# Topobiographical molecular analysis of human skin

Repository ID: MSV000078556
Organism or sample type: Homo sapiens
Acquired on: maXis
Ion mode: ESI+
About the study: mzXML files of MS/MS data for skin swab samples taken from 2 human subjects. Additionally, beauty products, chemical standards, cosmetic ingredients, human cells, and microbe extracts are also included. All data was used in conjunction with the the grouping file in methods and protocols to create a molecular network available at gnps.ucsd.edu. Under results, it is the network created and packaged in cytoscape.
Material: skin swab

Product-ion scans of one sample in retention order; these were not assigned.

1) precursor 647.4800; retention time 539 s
(131.081,37); (155.058,33); (155.104,31); (166.129,33); (175.129,36); (233.178,64); (234.182,33); (243.104,36); (307.225,36); (359.237,48); (427.821,33); (489.412,34); (551.448,39); (568.477,100); (611.917,39); (644.484,36); (645.459,34); (645.497,49)

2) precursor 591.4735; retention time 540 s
(115.077,40); (117.092,48); (135.081,40); (141.114,100); (173.152,56); (199.131,60); (233.179,44); (295.139,42); (304.149,39); (323.291,35); (473.347,35); (548.385,35); (563.668,40); (583.422,35); (588.085,44); (588.424,42); (588.958,68); (589.424,39)

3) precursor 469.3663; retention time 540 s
(129.081,6); (149.089,5); (175.015,100); (176.016,10); (177.127,6); (193.024,23); (199.163,6); (246.913,6); (258.243,6); (315.170,12); (331.205,6); (334.197,5); (426.391,6); (433.427,6); (456.333,9); (467.366,8); (467.380,12); (467.431,7)

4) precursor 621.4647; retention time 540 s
(102.133,47); (125.094,45); (133.090,45); (133.986,45); (173.154,63); (185.129,43); (223.161,51); (227.130,53); (227.206,69); (273.162,45); (321.117,51); (365.132,61); (396.263,47); (399.359,45); (602.340,53); (618.537,53); (619.435,47); (619.478,100)

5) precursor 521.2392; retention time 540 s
(105.037,42); (141.125,44); (145.121,44); (177.092,48); (177.111,44); (187.145,42); (223.027,46); (223.146,42); (239.143,44); (243.096,65); (321.176,73); (383.255,92); (457.312,42); (477.315,83); (478.306,100); (479.322,69); (479.397,69); (518.341,48)

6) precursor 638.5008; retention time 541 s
(115.111,8); (117.091,8); (173.152,13); (231.196,6); (233.176,11); (327.756,5); (626.977,20); (627.480,15); (627.974,9); (628.479,4); (628.983,4); (629.455,7); (629.953,5); (630.451,6); (635.489,92); (635.990,100); (636.494,36); (636.994,16)

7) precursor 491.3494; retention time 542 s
(127.110,7); (136.123,7); (139.057,9); (203.062,7); (216.084,9); (233.191,7); (293.172,7); (297.847,9); (327.253,100); (327.812,7); (328.257,33); (329.253,8); (331.263,11); (351.165,7); (405.238,7); (470.276,10); (489.420,12); (489.482,7)

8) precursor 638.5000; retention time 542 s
(115.111,6); (117.092,6); (173.154,17); (231.196,4); (233.175,5); (269.719,4); (298.740,4); (327.765,4); (626.976,19); (627.480,15); (627.979,8); (628.482,5); (629.456,5); (629.956,6); (635.489,100); (635.991,88); (636.492,45); (636.991,14)

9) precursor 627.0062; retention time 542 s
(115.112,37); (173.154,100); (231.193,52); (233.174,61); (243.177,29); (269.722,43); (289.239,34); (291.220,23); (298.739,60); (299.242,30); (301.212,47); (327.765,30); (328.264,30); (356.786,23); (415.326,26); (624.434,34); (625.131,28); (625.466,25)

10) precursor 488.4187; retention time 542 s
(74.980,8); (95.086,7); (127.110,11); (134.039,6); (141.177,9); (151.085,6); (171.057,7); (175.015,51); (177.021,16); (200.177,6); (226.946,7); (300.221,9); (315.173,12); (316.177,7); (327.252,100); (328.255,23); (329.189,8); (469.349,9)

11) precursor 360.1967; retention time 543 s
(96.038,6); (105.034,45); (106.039,6); (163.075,100); (164.076,17); (177.116,6); (282.279,7); (294.085,6); (294.955,6); (321.116,5)

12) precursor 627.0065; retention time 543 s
(115.111,58); (116.115,12); (117.091,14); (173.152,100); (175.131,19); (231.193,34); (233.176,23); (241.200,12); (269.721,31); (270.221,25); (278.720,11); (289.240,15); (298.738,28); (299.239,11); (327.761,28); (330.241,15); (356.785,15); (625.473,12)

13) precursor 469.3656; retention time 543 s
(107.969,4); (141.166,5); (162.883,6); (167.117,5); (173.128,4); (175.015,100); (176.019,13); (193.026,11); (275.134,4); (303.297,4); (315.171,8); (316.164,4); (362.133,5); (426.288,5); (426.379,5); (455.312,4); (467.366,4)

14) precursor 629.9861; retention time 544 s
(115.112,28); (117.091,19); (173.153,60); (174.158,14); (175.134,22); (231.196,62); (233.175,19); (269.722,21); (272.197,29); (289.241,18); (298.740,16); (301.218,18); (327.760,24); (356.779,16); (626.977,100); (627.476,83); (627.978,48); (628.474,25)

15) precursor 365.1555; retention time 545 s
(149.022,100); (161.127,60); (172.125,54); (173.130,66); (243.098,43)

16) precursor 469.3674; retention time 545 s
(137.132,6); (141.161,7); (175.016,100); (176.021,7); (193.027,16); (194.027,4); (229.219,9); (269.873,7); (315.172,20); (423.354,5); (424.359,3); (455.313,4); (467.382,9)

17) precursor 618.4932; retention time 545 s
(111.046,24); (115.112,31); (117.090,24); (129.055,32); (159.138,23); (173.152,100); (175.133,44); (231.197,53); (233.175,33); (327.257,50); (343.212,19); (349.255,21); (407.299,20); (523.378,24); (600.456,24); (615.936,32); (616.473,64); (618.502,24)

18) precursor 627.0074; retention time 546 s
(115.112,37); (117.091,16); (173.154,100); (174.156,13); (175.133,17); (231.195,58); (233.176,19); (241.200,9); (243.175,16); (269.718,43); (270.221,21); (272.196,16); (289.239,22); (298.741,28); (299.242,20); (301.218,9); (327.761,18); (405.322,13)

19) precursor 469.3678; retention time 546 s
(113.011,6); (113.131,8); (123.081,7); (149.131,7); (175.015,100); (176.021,11); (184.893,6); (193.025,11); (229.945,7); (268.219,8); (283.185,6); (299.944,6); (315.169,13); (365.105,6); (406.143,6); (424.459,6); (451.379,10); (455.325,10)

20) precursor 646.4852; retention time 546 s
(117.089,46); (133.101,33); (173.156,72); (247.191,48); (337.106,44); (338.229,32); (369.349,47); (411.365,33); (428.068,32); (627.490,42); (637.439,67); (637.955,51); (638.437,92); (640.997,40); (642.759,33); (642.954,61); (643.476,100); (644.497,100)

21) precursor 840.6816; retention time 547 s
(109.102,4); (203.164,4); (227.200,100); (228.206,18); (233.176,5); (235.202,4); (244.168,4); (255.232,14); (270.706,5); (283.262,7); (415.310,4); (488.330,4); (526.302,5); (559.428,4); (795.572,4); (837.563,5); (838.564,7); (838.605,6)

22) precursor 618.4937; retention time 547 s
(115.075,17); (115.110,21); (117.090,35); (173.153,100); (175.132,32); (231.194,50); (233.175,17); (234.179,21); (269.716,29); (289.238,30); (291.216,22); (327.249,26); (349.255,33); (411.347,28); (523.376,17); (524.391,17); (599.448,21); (616.482,47)

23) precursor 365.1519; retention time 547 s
(98.071,87); (149.029,87); (223.140,83); (243.098,65); (251.129,100)

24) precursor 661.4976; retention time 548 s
(109.010,42); (109.100,100); (110.105,64); (117.088,41); (175.137,44); (179.181,42); (185.140,41); (200.188,56); (221.146,41); (227.202,90); (309.280,56); (330.258,53); (384.241,63); (385.256,42); (468.374,61); (601.414,46); (658.493,54); (659.452,51)

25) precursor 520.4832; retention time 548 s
(106.042,33); (117.069,28); (163.076,35); (171.138,62); (177.092,40); (178.095,72); (185.157,42); (190.899,28); (199.170,35); (223.156,31); (239.140,28); (300.071,32); (363.170,47); (367.804,38); (477.318,100); (478.313,43); (485.313,31); (518.457,43)

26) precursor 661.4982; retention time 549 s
(109.100,26); (123.121,39); (147.113,25); (183.179,29); (184.894,28); (215.166,25); (227.201,86); (255.232,100); (309.280,37); (330.233,25); (374.910,27); (385.262,60); (447.304,28); (467.364,48); (609.383,27); (658.484,32); (658.518,40); (659.462,26)

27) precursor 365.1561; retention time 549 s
(95.090,74); (107.968,85); (135.079,100); (149.022,74); (243.102,78); (347.131,78)

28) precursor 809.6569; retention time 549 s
(115.113,91); (117.091,100); (173.153,87); (175.132,31); (233.167,73); (283.261,49); (295.091,32); (365.134,99); (366.145,33); (452.245,29); (563.319,31); (721.321,31); (801.612,36); (806.084,31); (806.579,49); (807.240,31); (807.531,49); (808.104,31)

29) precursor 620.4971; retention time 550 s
(115.114,57); (117.089,44); (173.154,100); (174.158,56); (175.132,66); (199.170,35); (231.161,28); (233.172,47); (349.260,23); (360.278,24); (365.137,28); (378.209,32); (572.906,23); (602.323,23); (617.296,80); (617.498,28); (618.296,38); (618.454,49)

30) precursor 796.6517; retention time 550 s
(115.113,10); (141.113,15); (184.081,11); (190.115,10); (199.167,10); (217.149,13); (227.200,100); (228.204,33); (255.232,37); (283.261,18); (289.236,14); (405.330,11); (445.286,12); (601.387,16); (606.099,11); (697.934,10); (786.550,15); (794.505,14)

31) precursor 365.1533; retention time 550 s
(133.090,81); (242.295,70); (243.099,100); (257.126,70); (352.393,93)

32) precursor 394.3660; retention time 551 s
(93.055,12); (106.069,18); (118.078,10); (131.996,11); (134.096,100); (135.102,18); (140.062,11); (141.111,10); (177.116,11); (210.129,12); (236.145,11); (245.154,11); (251.046,16); (252.049,12); (281.214,16); (310.146,12); (322.252,46); (377.330,18)

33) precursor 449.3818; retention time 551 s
(82.059,37); (141.164,100); (149.023,76); (211.237,45); (226.955,45); (243.941,37); (257.943,43); (284.824,41); (289.186,43); (307.180,45); (365.120,25); (366.143,47); (405.230,37); (405.359,35); (435.371,80); (446.858,39); (447.382,78)

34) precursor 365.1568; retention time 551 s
(105.030,100); (134.094,79); (243.096,96)

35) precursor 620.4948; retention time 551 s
(112.089,37); (117.089,82); (132.108,37); (175.130,62); (232.187,37); (237.164,46); (259.196,40); (298.743,45); (327.762,40); (415.824,43); (471.329,46); (543.420,49); (613.729,49); (617.298,72); (617.451,51); (617.938,66); (618.301,100); (618.438,45)

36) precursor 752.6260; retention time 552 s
(95.088,4); (117.092,4); (199.170,6); (227.200,100); (228.205,20); (229.202,5); (233.183,4); (237.109,3); (255.228,9); (275.183,6); (283.261,4); (311.214,4); (312.299,3); (335.263,4); (365.136,4); (742.019,5); (748.577,5); (749.423,4)

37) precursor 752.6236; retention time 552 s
(133.090,3); (157.124,4); (174.144,3); (199.172,6); (227.200,100); (228.203,17); (255.231,9); (283.267,3); (337.104,5); (365.139,6); (371.672,3); (735.565,5); (738.526,4); (749.001,4); (750.503,4); (750.636,6); (751.097,4)

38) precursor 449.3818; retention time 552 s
(121.030,21); (123.114,28); (141.163,54); (149.023,100); (150.028,22); (163.149,25); (226.946,25); (289.184,20); (290.184,37); (365.136,25); (369.116,22); (389.317,24); (405.368,21); (407.338,21); (408.374,21); (414.314,25); (446.165,22); (447.373,30)

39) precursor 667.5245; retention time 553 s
(117.089,12); (133.089,7); (173.155,14); (175.131,5); (214.167,5); (227.202,5); (233.175,8); (293.213,6); (583.437,5); (617.441,6); (655.992,14); (656.498,16); (657.004,10); (657.493,5); (664.511,85); (665.013,100); (665.515,56); (666.017,11)

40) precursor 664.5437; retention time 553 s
(115.111,61); (117.089,32); (173.153,93); (174.160,21); (175.134,38); (231.195,23); (270.226,23); (289.240,26); (327.764,19); (356.784,18); (383.233,20); (415.328,21); (425.308,23); (655.997,100); (656.495,71); (657.001,47); (658.477,29); (659.476,21)

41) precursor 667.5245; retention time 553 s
(115.113,6); (117.091,4); (173.155,10); (174.158,4); (175.133,5); (231.197,5); (233.174,6); (234.176,3); (269.723,3); (289.239,4); (298.738,5); (369.269,3); (655.993,10); (656.502,9); (664.512,100); (665.013,76); (665.514,37); (666.011,12)

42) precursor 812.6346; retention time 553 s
(115.112,10); (117.091,5); (173.153,18); (175.137,5); (201.106,5); (227.204,5); (255.228,5); (262.233,4); (273.194,4); (283.263,12); (365.136,17); (366.139,6); (801.100,5); (801.600,5); (809.615,89); (810.118,100); (810.612,50); (811.120,17)

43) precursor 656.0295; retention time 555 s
(115.111,51); (117.092,25); (173.153,100); (174.153,28); (175.132,43); (231.198,33); (232.197,39); (233.172,33); (269.719,40); (270.227,24); (298.739,52); (299.251,28); (309.280,55); (327.760,40); (356.782,36); (371.242,25); (653.531,31); (654.526,30)

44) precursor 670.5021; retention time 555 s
(115.111,6); (117.090,3); (173.153,6); (231.198,3); (272.194,4); (658.483,5); (658.977,3); (666.989,88); (667.491,100); (667.993,60); (668.491,21); (668.993,7)

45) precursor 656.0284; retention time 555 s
(115.111,68); (173.153,100); (175.134,30); (231.194,47); (233.177,25); (243.174,21); (269.720,46); (270.220,31); (272.198,17); (289.239,25); (298.739,35); (299.241,23); (301.216,22); (309.229,18); (327.760,44); (411.362,25); (638.562,18); (653.501,23)

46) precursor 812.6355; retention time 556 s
(115.111,7); (116.111,5); (117.090,5); (173.153,24); (174.153,6); (175.136,8); (227.201,10); (283.263,5); (289.231,6); (291.213,4); (327.764,5); (365.137,5); (429.281,4); (809.613,74); (810.118,100); (810.324,6); (810.615,49); (811.117,23)

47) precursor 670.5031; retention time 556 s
(173.155,5); (243.179,4); (658.474,5); (658.977,11); (659.472,4); (666.988,93); (667.490,100); (667.992,59); (668.493,25); (668.990,8)

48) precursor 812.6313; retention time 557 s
(115.112,13); (117.092,7); (173.153,18); (175.136,8); (231.195,9); (283.260,5); (327.759,5); (349.256,4); (365.140,5); (801.598,4); (809.616,68); (810.021,5); (810.116,100); (810.236,4); (810.618,60); (810.949,5); (811.057,4); (811.118,20)

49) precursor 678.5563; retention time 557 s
(178.090,12); (203.164,14); (251.155,13); (255.233,20); (277.215,12); (283.263,25); (337.103,46); (365.136,100); (366.142,40); (471.338,12); (551.333,19); (665.452,14); (674.975,60); (675.474,80); (675.980,49); (676.474,41); (676.614,24); (676.992,15)

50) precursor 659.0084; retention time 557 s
(115.112,32); (117.091,20); (173.154,76); (175.133,17); (214.153,16); (231.195,38); (233.175,21); (269.720,33); (272.201,12); (289.237,12); (298.740,18); (299.240,13); (301.219,18); (327.761,15); (655.997,78); (656.499,100); (656.999,37); (657.502,23)

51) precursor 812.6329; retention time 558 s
(115.112,9); (117.090,7); (133.088,5); (159.135,4); (173.153,24); (175.133,9); (233.174,9); (284.270,5); (309.279,13); (337.111,5); (365.136,27); (499.331,5); (801.093,6); (809.097,4); (809.612,100); (810.115,90); (810.618,53); (811.120,21)

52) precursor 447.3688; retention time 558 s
(93.121,8); (98.983,9); (107.969,8); (121.029,15); (141.164,21); (142.168,8); (145.128,7); (149.023,100); (150.021,8); (160.081,7); (167.035,48); (168.039,7); (185.119,13); (203.124,13); (265.164,8); (277.954,8); (301.240,8); (327.255,8)

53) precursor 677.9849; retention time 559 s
(115.109,20); (116.120,9); (117.092,20); (173.154,11); (231.195,9); (283.261,16); (337.105,27); (365.135,71); (460.306,10); (663.457,13); (666.460,10); (666.961,11); (670.498,14); (674.975,100); (675.476,93); (675.816,10); (675.980,63); (676.475,34)

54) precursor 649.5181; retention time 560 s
(115.111,35); (116.116,17); (117.089,27); (145.109,12); (173.154,100); (175.130,37); (231.193,17); (233.175,47); (262.191,23); (289.233,18); (291.219,33); (337.105,48); (407.306,12); (465.351,17); (527.329,13); (646.497,12); (646.554,38); (647.480,13)

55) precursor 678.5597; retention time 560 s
(173.152,37); (199.166,16); (294.283,14); (309.285,14); (337.103,55); (338.104,21); (338.130,18); (365.136,100); (366.136,25); (399.228,18); (532.024,14); (663.467,13); (674.973,59); (675.476,71); (675.630,14); (675.970,53); (676.471,30); (676.819,14)

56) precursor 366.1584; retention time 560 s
(243.097,79); (302.373,100); (363.008,79)

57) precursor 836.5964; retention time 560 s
(115.075,35); (125.130,38); (163.124,43); (227.201,38); (243.126,38); (309.280,100); (310.275,54); (343.194,35); (365.128,67); (506.376,37); (525.350,44); (541.109,40); (644.450,37); (669.958,62); (670.478,46); (753.923,57); (754.453,38); (833.586,37)

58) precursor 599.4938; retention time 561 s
(123.117,7); (135.120,7); (157.106,9); (158.105,8); (163.147,7); (175.127,8); (177.092,7); (185.134,8); (260.180,8); (286.242,7); (295.187,10); (301.156,16); (328.753,8); (365.292,7); (383.330,17); (411.361,100); (412.366,36); (413.364,17)

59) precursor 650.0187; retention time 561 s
(115.077,43); (115.112,61); (117.094,26); (118.099,23); (130.159,24); (173.154,100); (231.193,46); (233.177,53); (289.238,28); (337.106,80); (338.107,29); (465.345,31); (532.331,23); (581.423,23); (647.383,35); (647.421,27); (647.495,53); (648.495,27)

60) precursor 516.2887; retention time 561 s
(105.033,16); (106.035,9); (123.045,8); (141.162,10); (177.090,100); (178.101,13); (185.993,6); (237.158,6); (251.045,6); (315.177,5); (337.301,5); (377.194,20); (378.194,7); (379.181,5); (379.300,5); (417.217,6); (429.332,6); (477.307,11)

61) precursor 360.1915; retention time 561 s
(105.033,34); (105.069,5); (107.967,4); (119.082,4); (148.043,5); (149.061,4); (163.075,100); (164.080,12); (342.352,5)

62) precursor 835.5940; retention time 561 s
(95.084,63); (105.071,35); (125.090,40); (130.057,37); (239.152,37); (267.155,40); (301.699,38); (309.278,100); (337.103,35); (365.151,35); (418.655,37); (445.125,35); (523.374,49); (669.461,93); (669.959,35); (710.416,41); (831.664,44); (833.618,37)

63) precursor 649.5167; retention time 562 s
(115.112,50); (173.153,44); (174.158,22); (175.133,25); (233.174,33); (234.179,18); (243.182,19); (289.241,19); (291.216,32); (309.277,19); (337.105,100); (338.112,31); (355.285,21); (611.540,25); (629.527,26); (646.542,26); (647.456,46); (647.494,63)

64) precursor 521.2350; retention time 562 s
(98.984,64); (105.033,46); (111.090,33); (123.044,41); (130.096,34); (141.162,44); (163.077,100); (165.093,39); (184.886,41); (193.124,33); (239.143,80); (240.143,57); (247.895,38); (277.954,36); (323.292,69); (324.286,46); (331.238,39); (379.297,64)

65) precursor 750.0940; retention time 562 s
(117.093,11); (133.085,16); (171.138,11); (177.110,12); (206.145,12); (265.255,26); (283.266,15); (309.279,100); (310.281,28); (667.492,13); (669.463,15); (669.960,28); (670.467,20); (746.041,19); (746.485,16); (746.643,16); (747.478,13); (747.535,14)

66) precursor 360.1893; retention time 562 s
(105.033,28); (106.036,5); (163.075,100); (164.078,12); (182.115,5); (192.953,5); (193.121,5)

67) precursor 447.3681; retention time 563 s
(107.965,3); (121.028,4); (141.163,5); (149.023,100); (150.028,14); (167.034,28); (365.134,4)

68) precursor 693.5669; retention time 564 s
(115.110,75); (117.091,56); (173.153,93); (199.101,40); (231.199,42); (233.178,40); (247.188,44); (255.230,51); (311.117,40); (545.364,44); (546.893,40); (653.440,44); (685.020,64); (685.515,65); (690.493,64); (690.622,47); (691.504,100); (691.999,49)

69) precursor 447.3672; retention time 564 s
(93.038,4); (107.966,4); (121.027,5); (142.171,4); (149.023,100); (150.026,16); (151.100,4); (158.964,3); (167.033,41); (168.039,6); (248.142,4); (255.258,3); (277.924,4); (307.183,5); (365.134,5); (400.231,3); (433.191,4); (445.296,4)

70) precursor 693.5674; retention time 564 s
(111.121,46); (116.077,41); (117.092,100); (173.153,57); (175.132,85); (227.204,41); (231.192,70); (255.239,39); (283.263,41); (291.217,43); (359.252,43); (369.258,39); (371.240,59); (685.021,49); (685.524,57); (690.495,51); (690.593,67); (691.506,49)

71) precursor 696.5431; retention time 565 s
(115.110,5); (117.092,10); (173.152,15); (231.194,9); (253.074,4); (330.244,4); (359.260,6); (473.130,6); (685.017,7); (685.513,6); (687.490,6); (693.532,92); (694.030,100); (694.465,6); (694.533,38); (694.635,6); (694.983,10); (695.034,23)

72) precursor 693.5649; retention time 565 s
(115.075,30); (115.112,34); (117.090,68); (173.154,74); (175.133,34); (231.193,24); (233.173,34); (255.157,28); (255.232,31); (685.021,53); (685.519,100); (686.023,68); (687.499,40); (687.996,36); (690.485,32); (690.826,25); (691.509,44); (691.570,25)

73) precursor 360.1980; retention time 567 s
(103.053,4); (105.012,4); (105.033,14); (106.039,4); (129.993,4); (162.941,4); (163.075,100); (164.079,15); (192.905,4); (192.947,4); (277.173,4)

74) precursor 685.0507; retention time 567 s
(115.111,25); (117.091,30); (173.153,100); (174.159,18); (214.157,18); (231.195,35); (233.175,27); (243.178,18); (269.716,20); (298.738,53); (309.277,23); (327.758,34); (356.782,21); (385.804,30); (681.485,26); (681.544,20); (681.562,21); (683.510,27)
